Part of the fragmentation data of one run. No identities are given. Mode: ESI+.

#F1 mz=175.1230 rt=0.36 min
70.0712 (100), 84.0861 (8), 84.9656 (30), 86.9989 (11), 98.0646 (7), 98.9812 (7), 100.9957 (13), 101.0134 (12), 105.0069 (7), 113.0751 (11), 116.0738 (8), 119.0236 (17), 128.0247 (11), 130.1023 (22), 131.0095 (12), 131.0236 (21), 149.0145 (12), 149.0323 (14)

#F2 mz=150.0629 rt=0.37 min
68.9888 (32), 82.0191 (19), 84.0504 (64), 85.0539 (11), 86.9982 (100), 87.9997 (23), 88.9957 (9), 96.9941 (27), 100.0304 (26), 105.0088 (93), 106.0095 (13), 110.0147 (30), 118.0395 (16), 123.0191 (30), 124.0201 (9), 128.0237 (64), 135.0331 (9), 146.0346 (20)

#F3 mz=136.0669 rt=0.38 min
65.0215 (2), 82.0463 (4), 91.0599 (5), 92.0298 (14), 93.0496 (10), 94.0458 (10), 95.0655 (2), 98.9805 (1), 109.0562 (4), 110.0402 (19), 119.0406 (100), 120.0440 (5), 121.0442 (4), 136.0667 (52)

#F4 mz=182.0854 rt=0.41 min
91.0599 (100), 92.0637 (4), 95.0547 (35), 105.0505 (11), 107.0551 (21), 109.0702 (4), 113.0136 (5), 118.0697 (7), 119.0544 (66), 120.0553 (3), 123.0495 (55), 124.0502 (3), 131.0234 (8), 136.0808 (65), 137.0824 (4), 147.0495 (7), 148.0452 (4), 149.0335 (11)

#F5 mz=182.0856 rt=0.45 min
77.0450 (6), 91.0599 (100), 92.0637 (5), 95.0545 (43), 105.0504 (13), 107.0548 (22), 109.0700 (4), 113.0142 (3), 118.0703 (7), 119.0542 (57), 120.0582 (4), 123.0491 (45), 131.0246 (7), 136.0808 (62), 137.0833 (3), 147.0485 (7), 148.0451 (3), 149.0349 (6)

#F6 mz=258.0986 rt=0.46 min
84.0867 (100), 84.9665 (14), 86.1023 (16), 110.0749 (12), 114.0608 (10), 122.1023 (10), 130.0562 (17), 130.0929 (12), 142.0539 (11), 144.0551 (11), 149.0365 (11), 162.0661 (23), 168.1065 (17), 170.0853 (16), 195.1180 (38), 213.1277 (43), 254.0590 (12), 258.0967 (19)

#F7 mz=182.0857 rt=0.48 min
77.0450 (5), 91.0601 (100), 92.0628 (6), 95.0550 (39), 105.0496 (12), 107.0548 (18), 109.0706 (5), 118.0704 (8), 119.0543 (59), 120.0587 (5), 123.0489 (41), 124.0521 (3), 131.0247 (5), 136.0807 (58), 137.0842 (4), 147.0494 (6), 148.0444 (4), 149.0352 (5)

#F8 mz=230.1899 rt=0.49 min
84.0867 (13), 86.1029 (6), 98.9993 (10), 100.0816 (100), 101.0864 (6), 105.0078 (6), 112.0561 (11), 114.0963 (10), 116.0756 (6), 117.0084 (6), 131.0237 (6), 143.1225 (7), 149.0337 (8), 184.1371 (9), 186.0793 (7), 187.0130 (10), 205.0231 (8), 230.1910 (18)

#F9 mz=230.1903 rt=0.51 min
70.0705 (5), 82.0700 (5), 84.0497 (5), 84.0865 (17), 84.9660 (5), 86.1023 (7), 100.0814 (100), 114.0963 (21), 117.0062 (5), 130.0890 (5), 161.0348 (6), 184.0181 (5), 184.1404 (7), 186.0812 (8), 196.0625 (8), 205.0240 (14), 213.1621 (7), 230.1894 (16)

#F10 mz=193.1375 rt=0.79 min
84.0865 (7), 94.0573 (3), 107.0567 (6), 109.0294 (3), 116.0544 (4), 122.1007 (3), 132.0484 (4), 134.0598 (3), 135.0483 (3), 135.0973 (20), 136.1021 (3), 146.1023 (3), 149.1096 (6), 175.1265 (12), 188.0364 (6), 193.1378 (100)

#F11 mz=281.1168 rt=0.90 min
70.0707 (9), 84.0862 (10), 103.0600 (16), 110.0700 (9), 120.0857 (100), 121.0893 (8), 123.0474 (8), 129.1061 (8), 130.0692 (9), 136.0784 (16), 146.0639 (12), 147.1164 (8), 150.1226 (8), 151.1282 (35), 158.0698 (7), 188.0716 (7), 235.1829 (50), 236.1884 (9)

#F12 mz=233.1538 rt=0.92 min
74.0686 (60), 84.0855 (66), 86.1020 (100), 98.9820 (31), 103.0600 (23), 130.0702 (26), 198.9351 (49), 201.9315 (22), 216.9451 (100)

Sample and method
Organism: Mus musculus
Instrument: impact
Method: LC-MS C18 positive ESI, maXis Impact
Latitude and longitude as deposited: 32.84 N, 117.26 W
Material: feces
Treatment: Trypanosoma cruzi infection (CL+Luc)
Time: day 7 post-infection
Health: Chagas disease (infected)
Infection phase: post
Extract: 50% methanol
